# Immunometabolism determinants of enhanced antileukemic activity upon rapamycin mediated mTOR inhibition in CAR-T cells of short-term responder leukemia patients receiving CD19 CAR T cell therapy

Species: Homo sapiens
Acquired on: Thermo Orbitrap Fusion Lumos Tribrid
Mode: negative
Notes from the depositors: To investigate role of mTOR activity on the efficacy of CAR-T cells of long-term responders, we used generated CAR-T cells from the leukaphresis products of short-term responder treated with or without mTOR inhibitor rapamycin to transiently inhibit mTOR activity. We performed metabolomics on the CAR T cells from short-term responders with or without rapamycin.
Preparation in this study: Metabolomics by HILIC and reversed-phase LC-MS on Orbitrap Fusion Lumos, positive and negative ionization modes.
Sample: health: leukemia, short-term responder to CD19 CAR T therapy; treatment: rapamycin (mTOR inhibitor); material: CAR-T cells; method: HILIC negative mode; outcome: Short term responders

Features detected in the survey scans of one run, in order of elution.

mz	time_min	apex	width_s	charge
162.940	10.05	1.6e5	12	-
198.990	10.05	5.4e4	20	-
160.062	10.05	4.3e4	9	-
213.017	10.06	4.4e4	11	-
108.902	10.07	2.7e5	3	-
134.895	10.07	2.5e5	2	-
110.899	10.07	1.7e5	4	-
135.921	10.07	1.3e5	13	-
137.918	10.07	4.6e4	12	-
113.989	10.08	7.3e4	26	-
155.002	10.09	3.7e5	9	-
236.953	10.09	2.5e5	11	-
115.040	10.09	2.1e5	15	-
100.934	10.09	9.1e4	17	-
314.980	10.09	6.1e4	25	-
212.965	10.09	4.5e4	15	-
196.902	10.10	5.5e4	18	-
176.949	10.10	5.2e4	22	-
144.923	10.10	4.8e4	14	-
256.961	10.10	1.3e5	18	-
252.978	10.10	8.2e4	16	-
328.959	10.10	4.5e4	11	-
96.976	10.11	2.5e5	10	-
177.034	10.11	1.2e5	6	-
235.076	10.11	7.4e4	20	-
85.004	10.12	3.1e5	28	-
250.982	10.13	2.1e5	14	-
92.928	10.13	1.4e5	16	-
119.947	10.13	1.3e5	20	-
94.925	10.13	8.5e4	20	-
212.927	10.13	6.9e4	15	-
195.906	10.13	5.3e4	14	-
115.921	10.13	4.3e4	18	-
146.966	10.14	4.4e5	21	-
158.939	10.14	4.1e5	25	-
127.001	10.14	1.3e5	26	-
232.979	10.14	1.1e5	22	-
159.939	10.14	5.4e4	22	-
196.994	10.15	3.3e5	29	-
278.000	10.15	9.4e4	19	-
270.935	10.15	6.8e4	23	-
119.035	10.16	5.2e5	4	-
228.028	10.16	4.5e4	20	-
286.912	10.17	2.4e5	12	-
244.067	10.17	1.2e5	8	-
272.883	10.17	7.4e4	16	-
116.010	10.17	6.4e4	19	-
310.902	10.17	4.6e4	18	-
148.044	10.18	1.5e5	8	-
194.906	10.19	3.2e5	17	-
260.071	10.19	1.9e5	21	-
154.947	10.19	1.8e5	24	-
174.954	10.19	1.4e5	23	-
232.925	10.20	3.6e5	20	-
173.957	10.20	8.8e4	24	1
218.060	10.20	7.8e4	5	-
292.946	10.20	6.4e4	20	-
234.921	10.20	6.4e4	16	-
117.056	10.20	6.4e4	99	-
96.976	10.20	2.8e5	4	-
87.009	10.20	2.7e5	8	-
313.931	10.20	8.6e4	15	-
352.022	10.20	7.8e4	12	-
233.924	10.20	5.6e4	19	-
129.056	10.22	1.9e5	40	-
349.048	10.23	2.3e5	13	-
117.929	10.23	1.5e5	21	-
288.909	10.23	1.0e5	13	-
209.934	10.23	7.0e4	17	-
292.891	10.23	6.1e4	17	-
210.931	10.24	3.6e5	18	-
134.895	10.24	2.7e5	2	-
112.923	10.24	2.6e5	14	-
101.024	10.24	2.4e5	14	-
162.839	10.24	2.0e5	2	-
160.842	10.24	1.8e5	2	-
325.003	10.24	1.7e5	11	-
170.833	10.24	1.6e5	4	-
309.029	10.24	1.5e5	11	-
115.004	10.24	1.4e5	19	-
191.020	10.24	1.4e5	15	-
168.836	10.24	1.2e5	2	-
172.831	10.24	1.1e5	3	-
263.950	10.24	1.1e5	13	-
327.001	10.24	8.6e4	10	-
136.892	10.24	8.0e4	2	-
134.865	10.24	7.3e4	25	-
192.959	10.24	7.3e4	20	-
248.973	10.24	6.5e4	28	-
99.926	10.24	6.1e4	21	-
164.836	10.24	5.8e4	2	-
187.861	10.24	4.8e4	4	-
239.945	10.24	4.8e4	17	-
213.880	10.24	4.6e4	2	-
155.002	10.25	4.8e5	13	-
129.031	10.25	4.5e5	5	1
235.954	10.25	2.5e5	17	-
86.025	10.25	1.9e5	6	-
237.950	10.25	6.8e4	18	-
336.048	10.25	6.7e4	12	-
129.019	10.25	6.2e4	28	-
195.045	10.25	5.5e4	14	-
214.008	10.25	5.1e4	5	-
311.026	10.25	4.6e4	13	-
252.074	10.26	3.5e5	12	1
103.040	10.26	9.5e4	100	-
309.094	10.27	7.5e4	5	-
114.934	10.28	6.4e4	20	-
119.035	10.29	5.9e5	8	-
234.976	10.29	1.9e5	25	-
253.066	10.29	1.8e5	12	-
221.060	10.29	1.4e5	10	-
201.026	10.29	9.8e4	24	-
145.051	10.29	7.2e4	25	-
236.971	10.29	6.5e4	24	-
290.969	10.29	5.7e4	15	-
273.053	10.29	5.0e4	11	-
236.105	10.29	4.6e4	27	-
89.027	10.29	4.4e4	10	-
100.004	10.29	5.5e4	26	-
286.000	10.30	7.4e4	24	-
90.028	10.31	9.2e4	30	-
87.009	10.32	3.1e5	7	-
269.081	10.32	2.2e5	9	1
99.009	10.32	1.1e5	19	-
211.076	10.32	1.0e5	9	-
337.054	10.32	5.6e4	8	-
114.020	10.32	5.5e4	27	-
78.959	10.32	5.1e4	18	-
325.184	10.32	4.7e4	22	-
261.979	10.33	6.2e4	8	-
112.923	10.34	2.4e5	4	-
333.074	10.34	2.4e5	12	-
288.996	10.34	1.9e5	24	-
250.087	10.34	1.6e5	8	1
72.993	10.34	1.3e5	24	-
96.970	10.34	1.1e5	20	-
232.975	10.34	9.6e4	25	-
122.976	10.34	4.5e4	15	-
237.091	10.34	4.4e4	12	-
277.033	10.34	4.3e4	6	-
144.030	10.35	6.4e5	5	1
126.020	10.35	5.8e5	4	1
96.976	10.35	3.3e5	9	-
165.019	10.35	2.8e5	10	1
82.030	10.35	1.3e5	4	-
159.066	10.35	8.9e4	9	-
239.970	10.35	7.2e4	35	-
314.929	10.35	5.7e4	18	-
229.008	10.35	5.2e4	4	-
131.035	10.36	2.2e5	14	-
88.004	10.36	2.1e5	8	-
121.030	10.36	2.0e5	27	-
103.004	10.36	1.2e5	8	-
132.868	10.36	1.0e5	25	-
268.068	10.36	7.5e4	5	-
226.033	10.36	7.1e4	5	-
243.010	10.36	6.8e4	30	-
201.989	10.36	5.9e4	4	-
87.009	10.37	3.5e5	3	1
254.961	10.37	1.6e5	9	-
293.049	10.38	2.5e5	4	1
156.997	10.38	2.0e5	22	-
299.006	10.38	1.3e5	9	-
170.007	10.38	1.2e5	4	-
358.946	10.38	6.9e4	2	-
356.090	10.38	6.7e4	4	-
276.943	10.38	6.0e4	3	-
255.072	10.38	5.8e4	5	-
336.964	10.38	4.7e4	2	-
300.057	10.38	4.7e4	3	-
359.120	10.38	4.4e4	5	-
269.088	10.38	2.0e5	3	-
403.000	10.38	1.2e5	5	-
345.015	10.38	7.4e4	3	-
427.019	10.38	5.4e4	2	-
381.009	10.38	5.2e4	4	-
334.014	10.38	4.6e4	3	-
71.014	10.39	4.1e5	8	-
143.991	10.39	3.3e5	5	-
125.024	10.39	7.0e4	7	-
128.035	10.39	6.3e4	19	-
76.970	10.39	4.7e4	27	-
239.060	10.40	9.7e4	10	-
95.014	10.40	7.8e4	4	-
225.062	10.40	7.4e4	3	-
120.017	10.40	6.9e4	3	-
116.972	10.41	6.0e5	4	-
161.046	10.41	5.0e5	8	-
321.080	10.41	3.0e5	5	-
194.989	10.41	2.4e5	5	-
526.989	10.41	2.2e5	5	-
85.030	10.41	1.5e5	9	-
320.997	10.41	1.2e5	4	-
123.116	10.41	8.7e4	3	-
149.046	10.41	6.8e4	3	-
264.992	10.41	6.3e4	2	-
616.141	10.42	3.3e5	5	-
698.144	10.42	2.3e5	5	-
116.072	10.42	1.7e5	4	-
